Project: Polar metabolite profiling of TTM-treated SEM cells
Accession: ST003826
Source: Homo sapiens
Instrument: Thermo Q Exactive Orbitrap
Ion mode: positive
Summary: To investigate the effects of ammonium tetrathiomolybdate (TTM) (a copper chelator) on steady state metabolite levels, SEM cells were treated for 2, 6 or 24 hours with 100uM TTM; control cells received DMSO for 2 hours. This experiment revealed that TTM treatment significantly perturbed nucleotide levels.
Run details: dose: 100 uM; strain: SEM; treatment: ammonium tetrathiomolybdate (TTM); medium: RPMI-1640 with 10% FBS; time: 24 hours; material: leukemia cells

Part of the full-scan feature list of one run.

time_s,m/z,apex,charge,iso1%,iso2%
1144,546.805,2.7e5,-,-,-
1144,358.854,1.6e5,-,-,-
1144,243.981,1.4e5,-,-,-
1144,396.875,1.1e5,-,-,-
1144,252.049,1.0e5,-,-,-
1144,429.241,9.6e4,-,-,-
1145,334.875,5.9e5,-,-,-
1145,252.890,3.6e5,-,-,-
1145,608.805,2.5e5,-,-,-
1145,282.840,2.1e5,-,-,-
1145,586.823,2.1e5,-,-,-
1145,312.893,2.0e5,-,-,-
1145,350.849,2.0e5,-,-,-
1145,186.919,1.9e5,-,-,-
1145,434.832,1.4e5,-,-,-
1145,564.841,1.3e5,-,-,-
1145,181.034,1.2e5,-,-,-
1145,159.158,1.2e5,-,-,-
1145,414.821,9.9e4,-,-,-
1145,202.893,9.5e4,-,-,-
1146,200.894,5.3e5,-,-,-
1146,94.930,4.4e5,-,-,-
1146,308.857,1.6e5,-,-,-
1146,118.123,1.3e5,-,-,-
1146,374.828,9.9e4,-,-,-
1146,228.910,9.8e4,-,-,-
1146,496.832,8.1e4,-,-,-
1147,268.864,2.2e5,-,-,-
1147,456.814,1.6e5,-,-,-
1147,144.923,1.4e5,-,-,-
1147,80.954,1.4e5,-,-,-
1147,854.744,7.7e4,-,-,-
1149,372.831,6.7e5,-,-,-
1149,176.876,2.8e5,-,-,-
1149,624.752,1.2e5,-,-,-
1150,412.823,6.0e5,-,-,-
1150,478.796,4.5e5,-,-,-
1150,518.788,2.8e5,-,-,-
1150,584.760,2.7e5,-,-,-
1150,322.833,2.0e5,-,-,-
1150,646.761,1.6e5,-,-,-
1150,624.778,1.5e5,-,-,-
1150,388.805,1.4e5,-,-,-
1150,690.724,1.3e5,-,-,-
1150,600.734,1.2e5,-,-,-
1150,602.797,1.1e5,-,-,-
1150,814.725,9.0e4,-,-,-
1151,428.797,1.7e5,-,-,-
1151,494.770,1.6e5,-,-,-
1151,708.761,1.6e5,-,-,-
1151,668.743,1.3e5,-,-,-
1151,540.796,1.2e5,-,-,-
1151,730.743,1.0e5,-,-,-
1151,534.762,1.0e5,-,-,-
1151,518.814,9.2e4,-,-,-
1151,210.090,8.7e4,-,-,-
1151,770.760,8.4e4,-,-,-
1152,170.118,1.3e5,-,-,-
1153,178.123,1.2e5,-,-,-
1155,98.072,1.4e5,-,-,-
1155,562.779,1.3e5,-,-,-
1155,199.181,1.1e5,-,-,-
1155,190.050,1.0e5,-,-,-
1155,144.139,7.8e4,-,-,-
1156,194.118,5.2e5,-,-,-
1156,421.175,1.2e5,-,-,-
1157,179.036,2.8e5,-,-,-
1157,171.186,1.1e5,-,-,-
1157,752.725,8.1e4,-,-,-
1158,154.045,2.6e5,-,-,-
1158,686.779,1.2e5,-,-,-
1158,461.360,7.8e4,-,-,-
1159,117.066,8.9e4,-,-,-
1162,153.091,7.9e4,-,-,-
1168,171.138,1.9e5,-,-,-
1171,226.181,1.3e5,-,-,-
1172,119.090,1.2e5,-,-,-
1174,399.252,1.1e5,-,-,-
1175,152.048,7.1e5,1,7,-
1175,195.123,3.8e5,-,-,-
1176,102.055,1.5e5,-,-,-
1176,313.144,1.4e5,-,-,-
1177,194.085,3.4e5,-,-,-
1177,184.074,1.1e5,-,-,-
1181,155.107,1.4e5,-,-,-
1182,168.139,2.4e5,-,-,-
1182,115.123,2.2e5,-,-,-
1182,193.134,1.8e5,-,-,-
1182,239.149,1.7e5,-,-,-
1182,109.102,1.3e5,-,-,-
1182,190.108,1.1e5,-,-,-
1182,150.027,8.6e4,-,-,-
1182,218.949,7.8e4,-,-,-
1182,169.134,7.7e4,-,-,-
1183,213.099,4.6e5,-,-,-
1183,449.339,1.1e5,-,-,-
1183,172.117,1.1e5,-,-,-
1183,227.103,8.1e4,-,-,-
1183,400.245,8.1e4,-,-,-
1183,205.087,7.9e4,-,-,-
1185,251.186,2.7e5,1,16,-
1186,292.909,9.8e4,-,-,-
1186,149.118,8.3e4,-,-,-
1187,241.155,1.1e5,-,-,-
1188,237.170,1.1e5,-,-,-
1189,75.100,5.1e5,-,-,-
1189,210.101,9.3e4,-,-,-
1194,214.092,2.8e5,-,-,-
1194,104.071,2.1e5,-,-,-
1194,180.087,1.9e5,-,-,-
1194,226.937,1.1e5,-,-,-
1194,244.191,9.1e4,-,-,-
1195,143.155,3.8e5,-,-,-
1195,143.040,3.1e5,-,-,-
1195,276.196,1.4e5,-,-,-
1195,87.092,1.0e5,-,-,-
1195,202.918,8.0e4,-,-,-
1197,186.945,1.4e5,-,-,-
1198,172.134,6.3e5,1,12,-
1198,199.170,1.3e5,-,-,-
1198,436.343,8.3e4,-,-,-
1199,139.018,1.6e5,-,-,-
1199,309.228,1.2e5,-,-,-
1199,284.198,1.1e5,-,-,-
1199,438.842,1.0e5,-,-,-
1199,120.066,9.6e4,-,-,-
1199,441.272,8.9e4,-,-,-
1199,154.123,8.3e4,-,-,-
